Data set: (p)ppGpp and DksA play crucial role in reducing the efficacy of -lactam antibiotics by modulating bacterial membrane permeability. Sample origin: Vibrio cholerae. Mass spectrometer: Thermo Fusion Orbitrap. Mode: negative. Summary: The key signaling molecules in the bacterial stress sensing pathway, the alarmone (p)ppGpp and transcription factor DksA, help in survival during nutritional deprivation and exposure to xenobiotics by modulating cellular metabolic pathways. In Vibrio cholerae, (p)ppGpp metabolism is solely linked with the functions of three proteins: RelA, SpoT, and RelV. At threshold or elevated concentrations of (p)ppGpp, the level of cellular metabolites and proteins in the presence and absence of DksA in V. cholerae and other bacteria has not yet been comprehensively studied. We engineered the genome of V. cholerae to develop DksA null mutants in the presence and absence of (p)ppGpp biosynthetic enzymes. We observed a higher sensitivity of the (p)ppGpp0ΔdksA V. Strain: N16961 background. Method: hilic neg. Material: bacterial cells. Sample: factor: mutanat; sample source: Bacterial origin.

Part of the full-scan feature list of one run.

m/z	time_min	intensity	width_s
482.8709	7.67	6.3e3	25
108.0215	7.67	5.4e3	21
302.8905	7.67	5.3e3	28
498.8447	7.67	5.3e3	43
338.9890	7.70	1.5e4	99
352.9192	7.70	1.3e4	51
474.9408	7.70	9.0e3	41
534.8395	7.70	6.4e3	58
420.2508	7.70	6.2e3	23
346.0560	7.70	5.9e3	58
154.9281	7.70	4.9e3	50
580.8478	7.70	4.6e3	23
183.1026	7.70	4.3e3	41
134.8945	7.73	3.6e4	34
294.9605	7.73	1.7e4	90
434.8647	7.73	1.1e4	48
338.8853	7.73	7.6e3	34
572.8348	7.73	7.4e3	23
312.8435	7.73	7.3e3	48
473.2184	7.73	7.1e3	19
134.8647	7.73	6.5e3	174
354.9166	7.73	5.8e3	55
264.9136	7.73	5.4e3	67
572.7773	7.73	5.4e3	19
548.7906	7.73	4.7e3	18
78.9588	7.76	1.2e4	74
314.9058	7.76	8.5e3	50
146.0457	7.76	7.6e3	108
410.8202	7.76	6.5e3	35
135.8947	7.76	6.2e3	57
400.8676	7.76	6.1e3	50
290.8613	7.76	6.0e3	73
280.9086	7.76	5.9e3	28
510.7948	7.76	5.8e3	46
654.7806	7.76	5.6e3	12
196.9001	7.76	4.6e3	27
466.7870	7.76	4.5e3	34
134.8660	7.76	4.4e3	12
236.9186	7.79	2.3e4	128
458.9096	7.79	1.2e4	37
132.8677	7.79	1.0e4	105
328.8749	7.79	7.3e3	50
143.9154	7.79	6.8e3	96
330.8720	7.79	5.4e3	62
230.8976	7.79	4.7e3	44
296.8746	7.79	4.7e3	21
278.9293	7.82	4.4e4	149
176.8433	7.82	1.7e4	316
270.9161	7.82	1.3e4	269
392.8545	7.82	9.6e3	35
416.8990	7.82	9.6e3	53
490.8316	7.82	6.8e3	43
556.8033	7.82	6.2e3	28
87.0449	7.82	5.8e3	260
376.8231	7.82	4.6e3	21
530.8500	7.82	4.5e3	21
376.9063	7.85	2.3e4	651
155.0713	7.85	6.0e3	30
396.9089	7.85	5.7e3	46
169.8771	7.88	2.0e4	647
556.8865	7.88	9.5e3	46
280.9274	7.88	7.8e3	60
312.8488	7.88	7.4e3	85
436.8625	7.88	7.0e3	37
514.8759	7.88	5.9e3	71
608.7726	7.88	5.7e3	46
123.0279	7.88	5.6e3	108
372.8646	7.88	5.3e3	18
588.8086	7.88	5.1e3	35
476.8627	7.91	5.7e3	105
426.8518	7.91	5.5e3	37
354.8413	7.91	4.6e3	20
134.0471	7.94	4.3e4	34
118.9694	7.94	4.0e4	122
254.8848	7.94	2.8e4	271
450.8963	7.94	8.2e3	57
630.8196	7.94	6.7e3	51
508.7976	7.94	6.3e3	21
614.8456	7.94	6.0e3	46
510.8602	7.94	6.0e3	96
191.0197	7.97	1.2e4	122
224.7905	7.97	4.3e3	27
187.0098	7.97	4.3e3	35
334.8958	8.00	1.7e4	101
310.8513	8.00	1.4e4	147
194.9466	8.00	1.3e4	94
256.8820	8.00	1.2e4	97
428.8490	8.00	4.8e3	119
221.0667	8.00	4.4e3	25
590.8018	8.00	4.3e3	30
135.0310	8.03	4.5e3	55
134.0471	8.06	4.1e4	11
352.8619	8.06	2.3e4	428
116.0715	8.06	1.9e4	432
532.8418	8.06	9.6e3	43
170.9021	8.06	7.9e3	149
185.1547	8.06	7.2e3	293
269.2488	8.06	7.1e3	143
468.8678	8.06	7.0e3	87
213.1860	8.06	6.4e3	113
